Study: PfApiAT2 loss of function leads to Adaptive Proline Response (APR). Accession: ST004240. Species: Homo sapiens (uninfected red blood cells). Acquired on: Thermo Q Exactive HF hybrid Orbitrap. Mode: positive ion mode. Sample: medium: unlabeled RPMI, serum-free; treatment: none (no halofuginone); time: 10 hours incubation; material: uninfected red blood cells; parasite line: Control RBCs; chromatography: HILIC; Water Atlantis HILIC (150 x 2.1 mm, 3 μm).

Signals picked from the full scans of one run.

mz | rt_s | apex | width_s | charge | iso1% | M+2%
102.128 | 745 | 1.2e6 | 1 | - | - | -
84.960 | 745 | 5.0e5 | 37 | - | - | -
129.139 | 745 | 1.2e6 | 3 | - | - | -
102.128 | 745 | 1.3e6 | 1 | - | - | -
72.081 | 745 | 4.6e5 | 7 | - | - | -
83.060 | 745 | 3.9e5 | 75 | - | - | -
124.087 | 746 | 4.1e5 | 5 | - | - | -
187.219 | 746 | 2.9e5 | 3 | - | - | -
129.139 | 747 | 1.3e6 | 7 | - | - | -
102.128 | 747 | 1.2e6 | 4 | - | - | -
186.213 | 748 | 5.7e5 | 5 | - | - | -
129.139 | 748 | 1.0e6 | 2 | - | - | -
296.045 | 748 | 2.8e5 | 183 | - | - | -
118.086 | 749 | 1.5e6 | 24 | - | - | -
118.065 | 749 | 7.0e5 | 2 | - | - | -
186.213 | 749 | 6.3e5 | 10 | - | - | -
187.218 | 750 | 2.9e5 | 3 | - | - | -
102.128 | 750 | 1.1e6 | 1 | - | - | -
118.065 | 751 | 7.9e5 | 4 | - | - | -
75.100 | 752 | 7.2e5 | 5 | - | - | -
144.982 | 752 | 5.9e5 | 18 | - | - | -
124.087 | 753 | 4.2e5 | 7 | - | - | -
187.219 | 753 | 2.9e5 | 3 | - | - | -
89.060 | 754 | 2.7e5 | 85 | - | - | -
187.219 | 755 | 2.8e5 | 2 | - | - | -
102.128 | 755 | 1.3e6 | 5 | - | - | -
118.065 | 756 | 7.9e5 | 3 | - | - | -
187.219 | 756 | 2.7e5 | 3 | - | - | -
214.079 | 756 | 4.6e5 | 20 | - | - | -
102.128 | 757 | 1.3e6 | 2 | - | - | -
72.081 | 758 | 4.8e5 | 9 | - | - | -
214.100 | 758 | 4.8e5 | 129 | - | - | -
102.128 | 758 | 1.2e6 | 3 | - | - | -
129.139 | 758 | 1.1e6 | 5 | - | - | -
144.982 | 759 | 6.4e5 | 6 | - | - | -
186.213 | 759 | 5.8e5 | 9 | - | - | -
187.219 | 760 | 2.8e5 | 4 | - | - | -
72.081 | 761 | 3.9e5 | 3 | - | - | -
118.065 | 761 | 8.2e5 | 20 | - | - | -
186.213 | 762 | 5.3e5 | 9 | - | - | -
186.214 | 762 | 4.8e5 | 3 | - | - | -
125.986 | 763 | 1.1e6 | 150 | - | - | -
187.219 | 763 | 2.7e5 | 3 | - | - | -
72.081 | 763 | 2.6e5 | 5 | - | - | -
214.085 | 764 | 9.3e5 | 7 | - | - | -
124.087 | 764 | 3.4e5 | 5 | 1 | 9 | -
84.960 | 765 | 5.1e5 | 38 | - | - | -
118.086 | 765 | 9.4e5 | 4 | - | - | -
684.781 | 765 | 3.7e5 | 2 | - | - | -
760.757 | 765 | 7.9e5 | 6 | - | - | -
760.422 | 766 | 1.3e6 | 7 | - | - | -
684.481 | 766 | 5.7e5 | 4 | - | - | -
684.380 | 766 | 3.2e5 | 6 | - | - | -
760.088 | 766 | 2.9e5 | 2 | - | - | -
236.071 | 766 | 2.6e5 | 14 | - | - | -
684.681 | 766 | 6.6e5 | 4 | - | - | -
763.199 | 766 | 2.1e5 | 4 | - | - | -
760.868 | 766 | 5.3e5 | 6 | - | - | -
684.581 | 766 | 5.1e5 | 6 | - | - | -
760.533 | 767 | 1.4e6 | 5 | - | - | -
760.311 | 767 | 1.0e6 | 6 | 3 | 118 | -
187.220 | 767 | 2.6e5 | 1 | - | - | -
75.100 | 767 | 5.2e5 | 2 | - | - | -
684.882 | 767 | 3.3e5 | 3 | - | - | -
760.199 | 767 | 6.7e5 | 5 | - | - | -
684.280 | 768 | 2.5e5 | 5 | - | - | -
762.864 | 768 | 3.5e5 | 6 | - | - | -
762.753 | 768 | 2.2e5 | 2 | - | - | -
684.881 | 768 | 3.1e5 | 1 | - | - | -
186.213 | 769 | 5.3e5 | 5 | - | - | -
186.213 | 770 | 5.9e5 | 8 | - | - | -
214.081 | 770 | 5.4e5 | 8 | - | - | -
72.081 | 771 | 3.0e5 | 3 | 1 | 9 | -
102.128 | 771 | 9.0e5 | 2 | - | - | -
75.100 | 771 | 6.0e5 | 4 | - | - | -
102.128 | 772 | 1.1e6 | 2 | - | - | -
77.038 | 772 | 2.1e5 | 9 | - | - | -
118.086 | 773 | 1.3e6 | 6 | - | - | -
760.198 | 773 | 3.0e5 | 1 | - | - | -
72.081 | 775 | 3.7e5 | 11 | - | - | -
141.958 | 775 | 9.2e5 | 54 | - | - | -
187.219 | 775 | 2.6e5 | 1 | - | - | -
124.087 | 776 | 3.7e5 | 9 | - | - | -
187.219 | 776 | 2.5e5 | 2 | - | - | -
144.982 | 776 | 5.1e5 | 8 | 1 | 12 | -
102.128 | 777 | 1.1e6 | 5 | - | - | -
83.060 | 777 | 3.6e5 | 52 | - | - | -
187.219 | 778 | 2.7e5 | 10 | - | - | -
102.128 | 779 | 1.1e6 | 4 | - | - | -
186.214 | 779 | 5.6e5 | 9 | - | - | -
129.139 | 780 | 1.0e6 | 13 | 1 | 10 | -
104.107 | 780 | 8.2e5 | 1 | - | - | -
118.086 | 780 | 1.5e6 | 24 | - | - | -
75.100 | 781 | 6.7e5 | 2 | - | - | -
114.092 | 782 | 4.0e5 | 55 | - | - | -
75.100 | 782 | 6.7e5 | 1 | - | - | -
72.081 | 783 | 3.5e5 | 1 | - | - | -
118.065 | 783 | 7.9e5 | 6 | - | - | -
107.070 | 783 | 5.1e5 | 29 | - | - | -
186.213 | 786 | 6.3e5 | 11 | - | - | -
